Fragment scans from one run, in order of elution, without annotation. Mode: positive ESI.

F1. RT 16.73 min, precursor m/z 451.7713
173.1288:100 201.1227:34 254.1615:27 136.0756:16 352.1926:16 118.0877:16 401.2221:15 435.3384:14 279.1675:14 351.6986:13 140.0981:11 129.1016:10 176.0711:10 341.8563:9 132.0846:9 165.0609:9 237.1276:9 449.2509:9 131.0834:8 187.1077:8 227.1860:8 238.1418:8

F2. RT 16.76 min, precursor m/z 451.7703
173.1294:100 201.1229:29 254.1605:21 351.6982:18 174.1283:15 118.0855:13 136.0759:11 401.2288:10 342.7244:10 130.1042:10 302.1436:9 342.6913:9 113.0639:9 120.0865:8 416.2180:8 425.1481:8 229.1481:8 284.1625:8 165.0456:8 298.1791:8 336.2274:8 352.2001:8

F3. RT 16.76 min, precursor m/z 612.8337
229.1539:100 248.0889:22 230.1599:14 566.2822:12 446.2045:12 583.3070:11 358.2140:9 249.1516:9 205.1249:7 231.0665:7 370.1917:7 173.1263:7 277.1284:7 290.1412:7 380.1923:7 139.0517:7 183.1562:7 314.1713:7 393.1989:7 355.1623:6 380.0799:6 429.1850:6

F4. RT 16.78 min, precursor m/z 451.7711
173.1288:100 201.1220:28 118.0868:17 402.2231:15 174.1347:15 175.1333:15 128.1069:14 351.6989:14 200.1329:11 374.2337:10 263.1337:10 293.1693:9 401.2303:9 117.0645:8 226.1295:8 302.1737:7 254.1600:7 102.0590:7 157.0957:7 165.0598:7 185.1034:7 435.3336:6

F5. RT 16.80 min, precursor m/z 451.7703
173.1283:100 201.1217:21 174.1318:20 302.1721:16 279.1674:16 351.7002:13 118.0864:12 254.1612:12 352.2046:10 401.2349:10 202.1224:9 128.1054:7 275.1231:6 110.0726:6 185.0898:6 120.0823:6 264.1546:6 81.9245:6 175.1307:6 435.3314:5 255.1560:5 168.9481:5

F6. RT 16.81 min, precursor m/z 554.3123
279.1339:100 244.1414:40 219.1487:39 280.1399:35 247.1441:33 376.1839:31 120.0802:26 292.1649:25 389.2173:24 195.1124:23 486.2682:23 473.2364:21 431.7246:17 278.1653:16 377.1924:16 431.2200:15 487.2801:13 458.2822:10 277.6946:10 378.1869:10 448.9867:10 220.1508:9

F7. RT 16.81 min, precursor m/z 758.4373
187.1075:100 288.1556:27 289.1644:11 188.1121:10 189.1118:6 615.8447:4 665.3546:4 274.1116:4 129.1196:3 509.2905:3 559.3221:3 470.2152:3 744.2897:3 595.3506:3 187.0587:3 213.1577:3 242.1036:3 383.2220:3 389.1684:3 502.2708:3 562.2222:3 571.2526:3

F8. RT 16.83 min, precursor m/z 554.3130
292.1631:100 279.1342:97 219.1479:82 376.1865:79 247.1450:42 280.1368:39 486.2669:32 244.1374:26 473.2396:25 220.1536:23 390.2216:22 510.3273:17 389.2201:17 487.2779:17 181.1179:16 195.1134:16 442.2635:16 474.2408:15 341.1943:15 431.7253:15 377.1963:13 393.1317:12

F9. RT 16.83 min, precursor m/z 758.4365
187.1076:100 288.1550:26 188.1104:16 189.1172:11 488.2356:5 497.2307:5 401.2390:5 402.2518:5 289.1629:4 239.0968:4 500.3037:4 96.9409:4 215.1359:4 217.1176:4 129.1015:4 142.9277:4 93.9113:3 615.8543:3 126.0477:3 233.1125:3 566.2551:3 115.9293:3

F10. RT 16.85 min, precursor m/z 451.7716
173.1293:100 201.1227:17 174.1313:11 351.6983:10 401.2320:5 342.6937:5 302.1709:4 352.2053:4 254.1642:4 293.1607:4 279.1599:4 118.0875:3 202.1273:3 435.3279:2 128.1104:2 449.2444:2 120.0806:2

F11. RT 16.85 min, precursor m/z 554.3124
279.1336:100 219.1499:91 292.1667:88 376.1858:44 244.1402:39 389.2214:38 247.1455:34 340.6924:31 121.0844:26 120.0795:25 486.2683:25 377.1927:25 280.1375:23 431.7319:22 136.0749:20 195.1140:20 220.1499:20 431.2296:20 474.2469:19 538.2958:15 185.1684:14 361.2201:12

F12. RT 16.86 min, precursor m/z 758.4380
187.1075:100 288.1563:25 188.1112:15 401.2377:8 665.3769:6 519.2772:5 400.7887:5 157.1754:5 201.1185:5 373.1660:5 178.0765:4 500.3055:4 556.2281:4 588.2654:4 196.8725:4 201.0921:4 665.8674:3 289.1627:3

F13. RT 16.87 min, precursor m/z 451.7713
173.1286:100 201.1237:15 351.6985:11 174.1316:9 118.0877:6 352.1988:6 254.1615:6 293.1613:6 128.1068:5 120.0807:4 279.1660:3 302.1717:3 237.1346:3 343.1942:2 401.2292:2 430.2216:2 270.1615:2 373.2378:2 402.2285:2 449.2401:2

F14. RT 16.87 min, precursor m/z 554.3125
279.1341:100 292.1676:79 219.1490:48 376.1850:45 280.1379:33 247.1439:30 389.2173:28 244.1394:24 486.2661:23 120.0812:20 473.2363:20 431.2283:16 318.6771:12 318.1844:12 220.1512:12 340.7054:11 341.1858:11 390.2123:10 278.1719:10 300.1184:10 367.2126:9 509.9794:9

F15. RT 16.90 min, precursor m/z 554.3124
279.1334:100 292.1655:95 219.1497:82 247.1431:60 376.1847:44 486.2707:31 120.0804:31 244.1412:29 473.2369:29 195.1151:23 220.1524:22 389.2195:18 487.2596:17 280.1430:16 390.2225:14 377.2107:13 248.1400:13 326.2073:13 340.6889:13 361.2151:13 366.7016:12 167.1208:11

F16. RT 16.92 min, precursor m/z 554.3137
292.1672:100 279.1339:99 219.1473:94 389.2146:32 120.0813:31 340.6960:29 376.1884:27 195.1115:27 244.1379:25 247.1445:25 486.2678:24 126.0543:20 318.1797:20 220.1505:19 248.1467:18 377.1909:16 280.1370:15 341.1917:14 341.6905:14 473.2344:14 474.2482:12 344.1967:11

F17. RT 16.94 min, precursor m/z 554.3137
279.1341:100 292.1658:51 244.1416:41 219.1487:40 376.1862:28 247.1452:22 486.2754:17 487.2731:13 340.6949:13 341.1915:12 280.1379:10 389.2149:10 115.9614:10 458.2686:10 220.1512:9 195.1125:9 318.1815:9 377.1903:9 293.1697:9 390.2202:7 292.0518:6 120.0798:5

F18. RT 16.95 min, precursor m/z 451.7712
173.1278:100 201.1214:26 174.1329:24 254.1627:19 435.3330:18 401.2359:10 265.1602:10 159.1079:8 402.2383:8 118.0876:7 202.1276:6 449.2367:6 173.0111:6 342.7011:6 128.1105:5 129.0631:5 182.0821:5 310.1824:5 374.2571:5 436.3336:5 116.0684:5 284.1505:5

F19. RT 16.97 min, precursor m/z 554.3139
279.1329:100 292.1664:90 219.1483:72 247.1465:43 341.1950:38 376.1877:35 244.1352:32 120.0802:30 220.1548:28 486.2727:25 340.6913:23 389.2228:22 458.2762:21 195.1150:20 318.1869:15 431.2269:15 377.1869:14 473.2418:13 408.2297:13 318.6836:13 366.7036:13 431.7359:12

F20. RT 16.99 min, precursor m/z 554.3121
279.1328:100 219.1499:72 292.1638:67 376.1881:47 247.1447:38 389.2131:36 486.2719:27 244.1378:26 431.7318:25 195.1108:21 120.0811:20 390.2226:20 155.0788:18 248.1516:18 280.1427:17 318.1760:17 233.1269:17 341.1888:17 378.1908:16 431.2350:15 318.6857:14 473.2444:14

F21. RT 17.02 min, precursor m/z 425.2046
136.0755:100 166.0874:71 120.0818:62 292.1262:39 267.1309:24 110.0710:22 375.1812:18 264.1387:16 121.0836:15 420.1915:14 423.2066:13 167.0839:13 202.0895:13 275.0985:12 259.0995:11 89.8619:11 237.1373:11 293.1331:11 278.1421:10 421.1926:10 101.0705:10 221.1259:10

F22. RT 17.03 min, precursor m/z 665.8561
279.1346:100 230.1131:14 228.1324:13 226.1155:11 280.1370:11 505.2445:10 487.2107:8 551.3124:8 152.9495:7 279.1942:7 296.2015:7 504.2468:7 530.6328:7 127.0833:6 200.1456:6 148.0619:6 231.1195:6 411.2520:6 433.2786:6 272.1731:6 235.0928:6 389.1880:6

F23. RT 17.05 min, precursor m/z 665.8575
279.1331:100 280.1364:22 226.1145:17 115.0854:13 228.1355:10 504.2462:10 298.1859:8 612.3959:8 132.9910:7 240.7969:7 488.2194:7 508.2053:7 200.1394:7 264.1481:7 278.1487:7 356.1587:7 414.2450:7 551.8431:7 136.0740:7 138.0477:7 229.1741:6 281.1372:6

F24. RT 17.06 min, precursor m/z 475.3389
120.0822:100 130.0645:100 166.0611:74 408.1294:72 200.1420:69 187.1485:67 61.9382:62 145.0845:62 327.1310:62 144.0686:59 147.0743:59 150.0473:59 197.1040:59 201.0930:59 216.0322:59 219.1555:59 262.7992:59 110.0757:56 233.1035:56 300.1942:56 214.1544:54 226.8955:54

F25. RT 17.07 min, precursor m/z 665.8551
279.1339:100 280.1351:15 504.2417:13 487.2095:12 226.1167:10 227.1161:10 506.2754:10 143.0847:8 230.1164:8 664.3535:8 406.7047:8 325.1512:8 622.8655:8 68.9165:7 228.1410:7 230.0779:7 552.3055:7 201.1381:7 279.1841:7 368.1670:7 377.1977:7 378.1907:7

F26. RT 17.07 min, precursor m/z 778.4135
279.1360:100 504.2412:34 505.2468:31 226.1187:21 280.1381:19 679.3400:10 281.1356:9 668.3038:9 651.2251:9 182.0852:8 205.1476:8 341.1729:8 506.2504:7 559.2656:7 667.3046:7 139.0399:6 249.1327:6 341.1985:6 463.1287:6 486.2270:6 132.9864:6 204.0897:6

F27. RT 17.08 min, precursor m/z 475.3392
244.1335:100 387.2333:85 223.0635:82 268.1765:82 353.8212:82 200.1384:79 279.1775:79 191.0827:76 286.1230:76 120.0773:73 396.1017:73 197.1347:67 263.1474:67 336.1021:67 399.0987:67 129.1027:64 171.1186:64 225.0728:64 230.1582:64 254.1534:64 291.1217:64 299.1101:64

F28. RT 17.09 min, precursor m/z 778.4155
279.1346:100 504.2449:38 226.1177:21 505.2484:16 280.1383:13 667.3055:10 389.1839:6 230.1170:5 405.1824:5 198.1240:4 407.1818:4 487.2213:4 506.2437:4 229.9572:4 366.9395:4 199.1243:4 503.8669:4 583.8177:4 281.1377:4 668.3287:3 679.3521:3

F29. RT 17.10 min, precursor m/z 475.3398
120.0803:100 268.0917:85 98.0677:62 260.1052:62 103.0535:60 147.0719:60 168.0511:60 215.1067:60 175.0174:58 178.1400:58 238.0374:58 136.0739:55 167.0463:55 133.0872:53 324.1782:53 346.0631:53 155.0865:50 164.0865:50 171.1087:50 172.1075:50 273.1414:50 131.0583:48

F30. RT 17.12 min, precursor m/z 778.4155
279.1337:100 505.2472:23 504.2484:21 226.1163:17 280.1378:16 227.1201:9 487.2209:6 667.2890:5 133.0598:4 342.1652:4 407.2021:4 325.1797:4 551.2875:4 202.1234:4 526.8019:4 679.3429:4 116.0676:3 282.1285:3 331.1636:3 457.2221:3 523.2624:3 281.1422:3

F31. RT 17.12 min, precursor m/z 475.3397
120.0803:100 244.1236:63 223.0660:61 201.1229:49 266.1326:49 459.1584:46 272.1075:44 331.2215:44 145.0965:42 258.1723:42 189.0708:40 231.1770:39 238.1159:39 149.0554:37 210.1093:37 216.1023:37 259.0995:37 276.1794:37 292.1812:37 295.1315:37 324.0961:37 337.1528:37

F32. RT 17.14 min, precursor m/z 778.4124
279.1346:100 504.2481:32 280.1393:18 667.3287:9 679.3397:8 325.1910:8 407.1831:8 226.1184:7 505.2505:7 389.1762:7 198.1245:7 361.1625:6 506.2563:6 650.2819:6 215.1039:5 488.2106:5 158.9726:5 278.7591:5 173.0923:5 507.2668:5 278.1918:4 324.1698:4

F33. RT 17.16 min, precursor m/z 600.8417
116.0710:100 472.2581:49 535.2878:21 444.2658:20 297.1929:20 382.2055:18 431.2445:17 325.1867:16 226.1202:15 286.1801:15 382.7114:14 420.2267:14 120.0800:14 359.1716:13 473.2622:12 569.3012:12 298.1914:11 341.1824:11 333.6853:10 323.1736:10 586.3466:9 268.1634:9

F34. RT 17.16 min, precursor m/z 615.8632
147.0767:100 130.0495:29 173.1294:26 201.1233:20 260.1606:18 515.7775:16 297.1880:13 116.0698:11 446.2566:11 467.2664:9 347.1932:8 158.0988:8 334.1839:8 130.0837:7 351.2081:7 260.2173:7 383.2917:7 392.1388:7 420.1979:7 562.7404:7 148.0840:7 200.1383:7

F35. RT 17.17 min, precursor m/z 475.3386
120.0822:100 244.1315:82 159.0960:50 143.1216:48 181.0574:42 266.8496:42 366.1767:42 129.1005:40 370.2104:39 130.0520:37 166.0892:37 113.1040:35 347.1920:35 446.2859:35 129.0653:34 184.8950:34 187.1402:34 196.1031:34 215.1533:34 268.9648:34 135.0046:32 191.1183:32

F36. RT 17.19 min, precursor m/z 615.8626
147.0770:100 173.1288:40 260.1590:27 201.1248:23 347.1891:22 101.0711:13 515.7886:12 120.0800:10 202.1273:10 130.0505:10 148.0822:10 187.1102:9 349.1915:9 434.7692:8 612.3151:7 534.3109:7 377.2123:7 477.2729:7 555.2946:7 613.2951:7 261.1589:6 265.1245:6

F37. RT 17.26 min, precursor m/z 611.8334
116.0706:100 472.2561:66 297.1917:50 444.2621:40 325.1892:35 473.2501:31 156.0830:22 201.1217:22 554.2814:20 385.2209:19 298.1922:18 212.1005:18 226.1176:17 347.1661:16 359.1693:15 382.2199:15 363.1642:14 155.0827:14 147.0750:13 495.2419:13 494.2374:13 541.3171:13

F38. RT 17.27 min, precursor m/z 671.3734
263.1389:100 264.1394:12 458.2384:11 585.3019:10 459.2495:8 279.1259:7 323.1726:7 581.6437:6 166.0815:5 229.1529:5 264.1771:5 469.2412:5 324.1674:5 404.1785:5 480.2288:5 490.2639:5 195.1105:4 432.2402:4 460.2877:4 212.1395:4 219.9360:4 315.1462:4

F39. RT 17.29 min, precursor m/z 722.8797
229.1550:100 230.1599:21 583.3095:13 355.1596:13 278.1113:10 357.2159:8 358.2117:7 538.2434:6 340.1920:6 584.3134:4 566.2819:4 649.2688:4 699.3154:4 667.2826:4 91.0569:3 102.0770:3 186.1217:3 233.1306:3 666.2737:3 85.9422:3 264.1479:3 679.3657:3

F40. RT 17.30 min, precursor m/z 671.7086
263.1399:100 264.1448:27 443.2699:12 459.2471:10 430.2470:10 376.1859:9 458.2409:9 415.2327:8 521.8214:8 337.1416:8 166.0815:7 472.2561:7 586.3280:7 134.0430:7 359.1716:7 165.0659:6 291.1250:6 430.2874:6 473.2624:6 488.2617:6 551.2778:6 212.1395:6

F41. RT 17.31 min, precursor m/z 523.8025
120.0804:100 116.0711:84 318.1770:35 171.1134:30 226.1191:30 143.1162:22 438.2364:21 273.1572:20 305.1757:19 325.6879:19 365.2049:15 307.6702:15 415.2339:13 305.6746:12 420.2217:12 172.1111:11 389.2185:11 227.1011:11 518.2772:11 324.1573:11 300.1786:11 165.1042:10

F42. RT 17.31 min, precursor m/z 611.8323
116.0710:100 472.2566:49 325.1848:40 297.1915:38 226.1213:31 444.2574:25 298.1965:19 117.0755:19 127.0884:18 323.1720:18 326.1862:18 333.6862:18 229.1529:16 279.1793:16 473.2557:16 495.2464:16 554.8054:16 557.2877:16 212.1013:14 347.1618:14 341.1806:13 363.1608:13

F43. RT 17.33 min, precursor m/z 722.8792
229.1551:100 583.3126:18 230.1590:11 355.1600:10 339.2118:6 584.3168:6 446.2050:5 668.2702:5 585.3271:4 183.9797:4 277.1481:4 381.2200:4 469.2354:4 232.1209:4 357.1572:4 650.2457:3 136.0752:3 197.1206:3 212.1399:3 227.1260:3 244.1339:3 247.1032:3

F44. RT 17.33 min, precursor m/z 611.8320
116.0713:100 297.1920:49 325.1885:48 472.2588:26 444.2613:23 473.2526:22 212.1049:19 226.1191:18 127.0877:14 155.0840:13 323.1792:13 327.1898:13 334.1897:13 132.0959:13 438.2404:13 490.7703:12 382.2100:12 359.1743:12 494.2393:11 393.7092:9 540.7990:9 441.7616:9

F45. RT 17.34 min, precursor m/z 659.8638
458.2375:100 376.1886:61 459.2407:44 430.2454:31 279.1348:25 423.7289:23 359.1677:22 472.2548:20 331.1706:18 377.1900:18 375.2098:14 424.2296:14 583.3300:14 460.2493:13 570.2952:13 431.2442:13 473.2415:13 332.1796:12 121.0842:12 352.7224:11 136.0809:11 155.0801:11

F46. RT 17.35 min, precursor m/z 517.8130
173.1282:100 201.0857:74 120.0810:49 201.1241:40 102.0557:23 121.0848:20 174.1314:14 219.0955:14 395.2605:11 129.1013:10 424.1931:9 205.0988:9 334.1369:9 197.1245:8 202.1256:8 233.1214:8 366.1667:8 389.2217:7 405.1703:7 317.2294:7 244.1618:6 499.3206:6

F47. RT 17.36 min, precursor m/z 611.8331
116.0704:100 297.1928:47 472.2539:44 473.2557:27 212.1053:21 359.1683:20 155.0813:17 325.1885:17 382.2100:16 444.2602:15 554.7969:15 376.1736:13 441.7168:13 535.2871:13 460.2257:12 554.2817:12 569.2964:12 101.0711:11 335.1731:11 495.2552:11 545.7972:11 610.2838:11

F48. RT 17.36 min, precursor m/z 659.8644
458.2372:100 376.1847:55 459.2462:46 430.2454:35 473.2451:34 331.1719:30 423.7306:30 279.1298:21 570.2869:21 472.7565:20 173.1000:18 212.0971:18 359.1728:17 424.2323:16 172.1059:15 555.2925:15 431.2439:13 377.1863:12 488.9792:12 280.1401:12 181.0708:11 327.1691:11

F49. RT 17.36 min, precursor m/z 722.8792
229.1548:100 583.3040:26 357.2173:17 230.1579:15 584.3127:12 132.1083:10 355.1643:10 158.9724:9 340.1855:9 627.2739:9 648.2853:9 233.1457:8 133.0826:8 189.1144:8 262.0421:8 526.2403:8 653.7435:8 183.1501:7 184.1523:7 327.1811:7 603.2786:7 650.2509:7

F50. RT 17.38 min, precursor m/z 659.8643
458.2411:100 376.1840:69 459.2413:37 359.1720:32 279.1320:32 430.2455:26 423.7290:26 473.2377:22 377.1955:20 431.2404:19 375.2032:19 331.1860:18 212.0948:18 440.2543:15 570.2922:15 229.1548:13 375.6939:13 556.3011:13 280.1334:12 472.7516:12 127.0854:12 376.2405:11

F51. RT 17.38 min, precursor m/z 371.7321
211.1432:100 187.1077:74 183.1492:49 106.0517:27 312.1552:26 142.0855:18 212.1482:17 310.2130:17 188.1065:13 219.1346:13 127.0832:13 185.1669:13 215.1079:13 355.1628:12 170.0811:11 313.1538:9 311.2211:8 171.1100:8 321.1533:8 99.0942:7 122.8958:7 367.3166:7

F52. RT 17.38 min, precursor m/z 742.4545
310.2131:100 524.3126:85 528.3350:72 425.2404:60 211.1460:52 312.1541:37 423.2986:29 529.3436:26 183.1483:24 525.3168:24 311.2168:20 637.3876:20 397.2512:18 426.2426:18 213.1566:16 496.3164:16 225.0930:16 424.2897:15 395.2992:14 497.3087:13 312.2179:13 215.1028:12

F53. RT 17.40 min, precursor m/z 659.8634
458.2382:100 376.1884:58 430.2462:41 459.2523:32 279.1364:30 473.2371:28 472.2499:24 377.1869:23 212.1009:17 474.2440:17 423.7324:17 424.2298:16 432.2443:15 359.1678:14 431.2447:13 360.1747:13 375.7093:13 413.2189:11 195.0799:10 472.7679:10 302.1448:10 351.8082:8

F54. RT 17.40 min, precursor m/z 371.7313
211.1439:100 187.1083:69 183.1489:60 310.2141:51 106.0498:36 142.0867:23 127.0854:16 132.1052:15 185.1645:15 282.2196:15 212.1525:13 311.2144:12 213.1554:12 219.1311:12 312.1576:12 169.0979:11 313.1551:9 188.1114:9 215.1026:9 185.1952:8 369.1669:8 284.1623:8

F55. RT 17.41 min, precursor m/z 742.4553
310.2141:100 524.3054:62 423.2958:47 425.2415:42 211.1436:42 528.3366:39 312.1549:35 525.3146:25 311.2157:24 426.2388:19 529.3344:16 183.1488:15 425.2883:14 318.2017:14 520.3116:14 213.1599:13 215.1068:13 497.3173:11 637.4022:11 638.3966:10 496.3130:10 427.2583:10

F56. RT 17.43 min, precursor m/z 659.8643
458.2405:100 376.1870:87 459.2386:40 377.1932:36 430.2470:32 359.1729:25 279.1326:20 473.2413:18 472.2504:17 423.7297:16 431.2466:16 332.1895:15 358.1717:13 424.7419:12 385.1623:11 474.2315:11 440.2242:11 280.1314:11 419.2367:10 330.7112:10 126.0610:9 471.7681:9

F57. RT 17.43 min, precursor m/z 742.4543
528.3359:100 310.2134:68 524.3089:62 425.2414:49 211.1441:48 423.2978:27 312.1542:27 529.3407:26 282.2195:24 183.1502:21 525.3109:21 311.2141:18 426.2433:16 637.3922:15 496.3149:14 213.1594:13 424.2942:13 638.3918:11 407.2308:10 215.0978:9 185.1648:9 228.1658:9

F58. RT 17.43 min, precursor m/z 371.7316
211.1440:100 187.1067:62 183.1488:60 106.0494:34 310.2138:29 312.1543:23 142.0870:22 169.0999:17 215.0995:16 311.2163:14 213.1613:13 313.1571:12 132.1040:11 219.1350:11 282.2211:10 185.1647:9 243.1324:9 127.0863:9 326.1672:8 220.1435:7 105.9229:7 212.1480:7

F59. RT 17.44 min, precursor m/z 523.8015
120.0820:100 116.0715:44 171.1139:40 143.1156:25 226.1208:22 319.1797:21 323.1676:17 318.1821:15 217.1351:15 300.1595:14 421.2275:13 439.2324:13 503.3015:13 245.1227:12 247.1183:11 512.2883:11 133.0849:10 438.2376:10 252.1503:10 305.1851:10 357.2022:10 121.0871:10

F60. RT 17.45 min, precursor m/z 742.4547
310.2116:100 524.3096:70 425.2395:67 211.1435:63 528.3400:52 312.1557:42 529.3397:41 423.2980:32 525.3099:23 311.2136:17 395.3040:17 637.3964:17 215.0986:16 282.2169:16 424.3052:16 426.2413:15 318.1975:13 496.3099:13 397.2471:13 213.1607:11 228.1734:11 187.1052:10

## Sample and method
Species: Homo sapiens
Acquired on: maXis
Study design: Sputum samples from people with cystic fibrosis are compared with samples from non-CF (healthy) individuals by LC-MS/MS on a maXis instrument. The design supports a comparison of disease groups.
Method: maXis instrument, HPLC
Material: sputum
Clinical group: cystic fibrosis
Study: CF sputum HPLC CF v non-CF maxis
Tags: Cystic Fibrosis
